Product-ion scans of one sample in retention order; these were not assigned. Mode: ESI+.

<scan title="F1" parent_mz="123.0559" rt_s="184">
<ms2>
  <ion mz="80.0525" intensity="2"/>
  <ion mz="88.0231" intensity="3"/>
  <ion mz="91.0248" intensity="4"/>
  <ion mz="99.9434" intensity="3"/>
  <ion mz="113.9647" intensity="11"/>
  <ion mz="123.0568" intensity="100"/>
</ms2>
</scan>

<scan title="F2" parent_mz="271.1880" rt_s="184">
<ms2>
  <ion mz="83.0241" intensity="6"/>
  <ion mz="102.0041" intensity="6"/>
  <ion mz="109.1004" intensity="7"/>
  <ion mz="118.0000" intensity="8"/>
  <ion mz="195.1353" intensity="13"/>
  <ion mz="211.1298" intensity="5"/>
  <ion mz="255.1586" intensity="9"/>
  <ion mz="268.0468" intensity="5"/>
  <ion mz="269.2221" intensity="5"/>
  <ion mz="271.1909" intensity="100"/>
</ms2>
</scan>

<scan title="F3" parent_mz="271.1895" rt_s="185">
<ms2>
  <ion mz="89.0184" intensity="13"/>
  <ion mz="131.9342" intensity="9"/>
  <ion mz="135.1131" intensity="10"/>
  <ion mz="136.0070" intensity="9"/>
  <ion mz="136.0605" intensity="10"/>
  <ion mz="152.9736" intensity="12"/>
  <ion mz="203.1746" intensity="11"/>
  <ion mz="225.1895" intensity="10"/>
  <ion mz="255.1524" intensity="15"/>
  <ion mz="271.1880" intensity="100"/>
</ms2>
</scan>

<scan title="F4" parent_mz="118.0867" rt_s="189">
<ms2>
  <ion mz="115.0111" intensity="10"/>
  <ion mz="118.0879" intensity="100"/>
</ms2>
</scan>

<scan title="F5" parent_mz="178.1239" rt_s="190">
<ms2>
  <ion mz="119.0520" intensity="6"/>
  <ion mz="135.1200" intensity="10"/>
  <ion mz="135.9329" intensity="8"/>
  <ion mz="137.9687" intensity="7"/>
  <ion mz="143.0851" intensity="7"/>
  <ion mz="149.0139" intensity="7"/>
  <ion mz="166.0825" intensity="17"/>
  <ion mz="166.9805" intensity="8"/>
  <ion mz="173.9396" intensity="9"/>
  <ion mz="178.1243" intensity="100"/>
</ms2>
</scan>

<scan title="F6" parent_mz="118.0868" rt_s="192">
<ms2>
  <ion mz="76.9338" intensity="15"/>
  <ion mz="94.9444" intensity="9"/>
  <ion mz="115.0163" intensity="12"/>
  <ion mz="118.0875" intensity="100"/>
</ms2>
</scan>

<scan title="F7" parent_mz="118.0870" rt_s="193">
<ms2>
  <ion mz="94.9390" intensity="5"/>
  <ion mz="118.0861" intensity="100"/>
</ms2>
</scan>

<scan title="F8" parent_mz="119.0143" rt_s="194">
<ms2>
  <ion mz="85.9303" intensity="43"/>
  <ion mz="85.9433" intensity="60"/>
  <ion mz="94.9413" intensity="34"/>
  <ion mz="95.9422" intensity="41"/>
  <ion mz="116.0183" intensity="48"/>
  <ion mz="119.0152" intensity="100"/>
</ms2>
</scan>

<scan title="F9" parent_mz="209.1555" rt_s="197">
<ms2>
  <ion mz="107.0708" intensity="4"/>
  <ion mz="149.0733" intensity="12"/>
  <ion mz="150.0682" intensity="21"/>
  <ion mz="166.9780" intensity="12"/>
  <ion mz="167.1170" intensity="10"/>
  <ion mz="168.0198" intensity="10"/>
  <ion mz="175.0720" intensity="9"/>
  <ion mz="185.0543" intensity="11"/>
  <ion mz="193.1928" intensity="9"/>
  <ion mz="209.1570" intensity="100"/>
</ms2>
</scan>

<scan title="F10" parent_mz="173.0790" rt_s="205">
<ms2>
  <ion mz="114.9448" intensity="10"/>
  <ion mz="116.9759" intensity="11"/>
  <ion mz="128.0618" intensity="9"/>
  <ion mz="131.0314" intensity="10"/>
  <ion mz="131.9294" intensity="16"/>
  <ion mz="136.1160" intensity="9"/>
  <ion mz="149.9417" intensity="45"/>
  <ion mz="152.0761" intensity="9"/>
  <ion mz="157.1027" intensity="10"/>
  <ion mz="173.0808" intensity="100"/>
</ms2>
</scan>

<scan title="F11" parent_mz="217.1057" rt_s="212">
<ms2>
  <ion mz="116.9884" intensity="7"/>
  <ion mz="137.1293" intensity="7"/>
  <ion mz="151.9233" intensity="9"/>
  <ion mz="169.9537" intensity="9"/>
  <ion mz="177.0700" intensity="10"/>
  <ion mz="184.2104" intensity="12"/>
  <ion mz="192.9677" intensity="6"/>
  <ion mz="192.9941" intensity="8"/>
  <ion mz="206.0757" intensity="7"/>
  <ion mz="217.1030" intensity="100"/>
</ms2>
</scan>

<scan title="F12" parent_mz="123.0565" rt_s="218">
<ms2>
  <ion mz="79.0560" intensity="5"/>
  <ion mz="88.0207" intensity="6"/>
  <ion mz="90.9468" intensity="4"/>
  <ion mz="98.9877" intensity="6"/>
  <ion mz="113.9640" intensity="4"/>
  <ion mz="123.0560" intensity="100"/>
</ms2>
</scan>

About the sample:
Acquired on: maXis
This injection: run type: blank
Study: CalTech murine model autism study
Repository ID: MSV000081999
